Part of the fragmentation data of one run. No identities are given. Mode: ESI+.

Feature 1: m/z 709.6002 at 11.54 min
203.054 0.020 | 453.357 0.021 | 666.696 0.006 | 688.969 0.010 | 689.219 0.007 | 706.144 0.006 | 706.526 0.013 | 707.476 0.011 | 709.599 1.000

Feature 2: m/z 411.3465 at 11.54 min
410.474 0.098 | 411.347 1.000 | 411.476 0.042

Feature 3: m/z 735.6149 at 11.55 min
184.074 0.016 | 240.233 0.014 | 396.242 0.014 | 453.354 0.013 | 454.278 0.010 | 460.308 0.010 | 482.316 0.010 | 621.403 0.011 | 699.985 0.013 | 732.400 0.019 | 732.495 0.014 | 732.567 0.079 | 732.668 0.010 | 732.999 0.011 | 733.044 0.012 | 733.548 0.245 | 733.887 0.018 | 735.615 1.000

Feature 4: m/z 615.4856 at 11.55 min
203.054 0.018 | 365.112 0.020 | 611.921 0.024 | 612.424 0.058 | 612.921 0.035 | 613.484 0.021 | 615.484 1.000

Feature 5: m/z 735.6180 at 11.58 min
117.090 0.005 | 175.134 0.006 | 184.075 0.010 | 240.232 0.007 | 453.357 0.015 | 454.372 0.005 | 555.372 0.006 | 570.377 0.007 | 731.898 0.008 | 732.370 0.007 | 732.566 0.041 | 732.901 0.008 | 733.035 0.012 | 733.241 0.006 | 733.388 0.009 | 733.549 0.144 | 735.615 1.000

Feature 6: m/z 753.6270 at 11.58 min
240.235 0.031 | 525.856 0.021 | 583.400 0.032 | 710.722 0.019 | 714.230 0.018 | 714.738 0.022 | 722.479 0.021 | 735.997 0.044 | 736.246 0.044 | 736.497 0.045 | 736.747 0.034 | 750.435 0.032 | 750.549 0.052 | 751.037 0.039 | 751.431 0.043 | 751.541 0.059 | 752.059 0.021 | 753.626 1.000

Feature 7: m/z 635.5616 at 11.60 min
271.151 0.038 | 632.397 0.017 | 632.484 0.158 | 632.960 0.013 | 633.471 0.140 | 633.544 0.263 | 633.964 0.058 | 635.563 1.000

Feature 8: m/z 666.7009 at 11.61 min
157.102 0.025 | 324.323 0.024 | 373.245 0.029 | 380.249 0.025 | 380.745 0.028 | 424.278 0.027 | 429.275 0.026 | 438.284 0.046 | 439.276 0.027 | 468.304 0.024 | 525.354 0.027 | 598.398 0.025 | 663.460 0.054 | 663.552 0.040 | 663.965 0.026 | 664.484 0.127 | 664.988 0.041 | 666.701 1.000

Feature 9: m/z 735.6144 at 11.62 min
453.296 0.005 | 453.356 0.016 | 732.573 0.025 | 733.045 0.005 | 733.549 0.083 | 735.616 1.000

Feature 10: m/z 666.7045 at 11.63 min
133.088 0.021 | 203.048 0.020 | 295.259 0.021 | 402.276 0.020 | 409.278 0.018 | 467.303 0.025 | 482.324 0.020 | 496.333 0.025 | 554.368 0.018 | 621.416 0.027 | 651.437 0.018 | 663.463 0.050 | 663.569 0.029 | 664.483 0.075 | 664.988 0.029 | 666.702 1.000

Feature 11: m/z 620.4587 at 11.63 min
291.940 0.046 | 331.959 0.066 | 351.956 0.040 | 393.975 0.141 | 395.969 0.040 | 413.978 0.122 | 415.974 0.097 | 455.992 0.117 | 457.988 0.053 | 475.997 0.215 | 477.993 0.369 | 540.008 0.799 | 541.013 0.094 | 558.017 0.295 | 617.467 0.235 | 618.464 0.137 | 618.922 0.086 | 620.458 1.000

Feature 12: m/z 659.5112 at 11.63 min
655.478 0.030 | 655.977 0.263 | 656.195 0.046 | 656.481 0.186 | 656.694 0.033 | 656.788 0.025 | 656.980 0.065 | 657.487 0.044 | 657.990 0.026 | 659.512 1.000

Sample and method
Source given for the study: food metagenome
Mass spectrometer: maXis
Run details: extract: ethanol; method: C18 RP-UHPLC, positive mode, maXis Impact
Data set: GFOP - Food - Plate8 normalLQ
